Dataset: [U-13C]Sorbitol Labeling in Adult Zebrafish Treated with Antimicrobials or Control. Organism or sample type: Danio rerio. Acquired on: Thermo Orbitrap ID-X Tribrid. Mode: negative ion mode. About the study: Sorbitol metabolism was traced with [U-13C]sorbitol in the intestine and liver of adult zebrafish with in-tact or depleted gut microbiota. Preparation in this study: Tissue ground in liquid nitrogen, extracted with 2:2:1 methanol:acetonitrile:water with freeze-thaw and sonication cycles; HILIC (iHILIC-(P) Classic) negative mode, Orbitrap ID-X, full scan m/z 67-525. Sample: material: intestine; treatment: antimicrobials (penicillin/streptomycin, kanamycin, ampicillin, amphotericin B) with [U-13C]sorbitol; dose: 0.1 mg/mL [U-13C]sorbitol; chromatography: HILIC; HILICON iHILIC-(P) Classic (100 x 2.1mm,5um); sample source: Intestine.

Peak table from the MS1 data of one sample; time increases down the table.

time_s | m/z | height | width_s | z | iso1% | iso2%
71 | 699.497 | 1.8e4 | 4 | 1 | 40 | 16
71 | 775.528 | 1.2e4 | 4 | 1 | 54 | -
71 | 421.226 | 8.3e3 | 4 | 1 | 20 | -
71 | 511.310 | 6.9e3 | 6 | 1 | 34 | -
71 | 527.341 | 6.2e3 | 3 | 1 | 28 | -
71 | 841.529 | 6.0e3 | 3 | 1 | 63 | -
71 | 817.502 | 5.3e3 | 4 | 1 | 52 | -
71 | 483.279 | 5.1e3 | 5 | - | - | -
71 | 793.529 | 4.6e3 | 4 | 1 | 59 | -
71 | 773.512 | 4.4e3 | 5 | 1 | 46 | -
71 | 733.517 | 4.2e3 | 3 | - | - | -
71 | 751.528 | 3.2e3 | 4 | - | - | -
72 | 293.177 | 4.5e4 | 5 | 1 | 11 | -
72 | 543.336 | 4.5e4 | 4 | 1 | 30 | -
72 | 541.320 | 2.0e4 | 4 | 1 | 35 | -
72 | 307.195 | 1.1e4 | 5 | - | - | -
72 | 337.205 | 9.9e3 | 5 | - | - | -
72 | 769.529 | 6.1e3 | 3 | 1 | 46 | 74
72 | 321.210 | 5.6e3 | 5 | - | - | -
72 | 441.224 | 5.5e3 | 7 | - | - | -
72 | 353.216 | 5.4e3 | 4 | - | - | -
72 | 353.146 | 4.3e3 | 5 | - | - | -
72 | 407.051 | 3.5e3 | 3 | - | - | -
72 | 483.315 | 1.3e4 | 5 | 1 | 36 | -
72 | 773.533 | 9.7e3 | 4 | 1 | 37 | 29
72 | 317.139 | 8.0e3 | 4 | - | - | -
72 | 747.519 | 8.0e3 | 5 | 1 | 55 | 109
72 | 352.213 | 6.4e3 | 6 | - | - | -
72 | 271.173 | 5.9e3 | 5 | - | - | -
72 | 493.299 | 5.1e3 | 5 | 1 | 46 | -
72 | 381.231 | 4.2e3 | 5 | - | - | -
73 | 239.067 | 8.7e4 | 5 | - | - | -
73 | 719.465 | 7.7e4 | 4 | 1 | 43 | 25
73 | 481.299 | 5.2e4 | 5 | 1 | 29 | -
73 | 727.551 | 1.8e4 | 4 | 1 | 59 | 20
73 | 381.337 | 1.7e4 | 4 | - | - | -
73 | 701.536 | 1.6e4 | 4 | 1 | 48 | -
73 | 679.551 | 1.5e4 | 4 | - | - | -
73 | 673.505 | 1.4e4 | 4 | 1 | 49 | -
73 | 723.496 | 1.3e4 | 5 | - | - | -
73 | 279.163 | 1.2e4 | 4 | - | - | -
73 | 383.353 | 1.1e4 | 4 | 1 | 28 | -
73 | 745.481 | 1.1e4 | 3 | 1 | 53 | -
73 | 407.092 | 1.0e4 | 5 | 1 | 21 | -
73 | 363.065 | 8.1e3 | 4 | - | - | -
73 | 654.539 | 6.7e3 | 2 | - | - | -
73 | 625.504 | 5.8e3 | 3 | - | - | -
73 | 361.202 | 5.7e3 | 4 | - | - | -
73 | 506.331 | 4.2e3 | 4 | - | - | -
73 | 347.187 | 4.1e3 | 4 | - | - | -
73 | 391.020 | 3.9e3 | 5 | - | - | -
73 | 409.369 | 3.7e3 | 2 | - | - | -
73 | 395.247 | 3.7e3 | 3 | - | - | -
73 | 297.153 | 7.3e4 | 5 | 1 | 13 | -
73 | 699.520 | 5.4e4 | 3 | 1 | 52 | -
73 | 651.520 | 4.0e4 | 4 | 1 | 36 | -
73 | 249.149 | 3.9e4 | 3 | - | - | -
73 | 355.322 | 2.2e4 | 4 | 1 | 23 | -
73 | 675.520 | 2.0e4 | 4 | 1 | 52 | -
73 | 677.535 | 2.0e4 | 3 | 1 | 41 | -
73 | 369.337 | 1.6e4 | 4 | 1 | 37 | -
73 | 703.551 | 1.3e4 | 5 | 1 | 58 | -
73 | 693.450 | 1.3e4 | 3 | 1 | 43 | -
73 | 725.536 | 1.2e4 | 5 | 1 | 46 | -
73 | 479.283 | 1.1e4 | 7 | - | - | -
73 | 438.269 | 1.0e4 | 5 | - | - | -
73 | 119.032 | 8.2e3 | 5 | - | - | -
73 | 723.520 | 8.1e3 | 4 | - | - | -
73 | 418.300 | 8.1e3 | 4 | - | - | -
73 | 477.268 | 6.8e3 | 4 | - | - | -
73 | 319.158 | 6.6e3 | 5 | - | - | -
73 | 695.464 | 6.0e3 | 2 | - | - | -
73 | 436.233 | 5.3e3 | 3 | - | - | -
73 | 745.503 | 4.5e3 | 4 | - | - | -
73 | 623.490 | 4.3e3 | 2 | - | - | -
73 | 397.226 | 4.1e3 | 4 | - | - | -
73 | 435.958 | 3.9e3 | 3 | - | - | -
73 | 379.060 | 3.8e3 | 3 | - | - | -
73 | 377.198 | 3.7e3 | 3 | - | - | -
73 | 383.190 | 3.7e3 | 3 | - | - | -
73 | 76.970 | 3.6e3 | 3 | - | - | -
74 | 266.151 | 1.0e4 | 5 | - | - | -
74 | 285.116 | 9.0e3 | 5 | - | - | -
74 | 634.542 | 6.9e3 | 4 | - | - | -
74 | 156.001 | 6.9e3 | 71 | - | - | -
74 | 697.481 | 6.0e3 | 3 | - | - | -
74 | 416.284 | 5.4e3 | 2 | - | - | -
74 | 179.046 | 5.2e3 | 7 | - | - | -
74 | 439.272 | 5.1e3 | 3 | - | - | -
74 | 295.122 | 3.3e4 | 4 | - | - | -
74 | 388.253 | 1.7e4 | 5 | - | - | -
74 | 653.536 | 1.6e4 | 4 | - | - | -
74 | 243.069 | 1.2e4 | 5 | - | - | -
74 | 165.041 | 1.2e4 | 4 | - | - | -
74 | 596.526 | 9.3e3 | 7 | - | - | -
74 | 353.342 | 9.2e3 | 4 | - | - | -
74 | 325.310 | 8.1e3 | 3 | - | - | -
74 | 240.070 | 8.0e3 | 4 | - | - | -
74 | 388.177 | 6.5e3 | 3 | - | - | -
74 | 249.116 | 6.5e3 | 4 | - | - | -
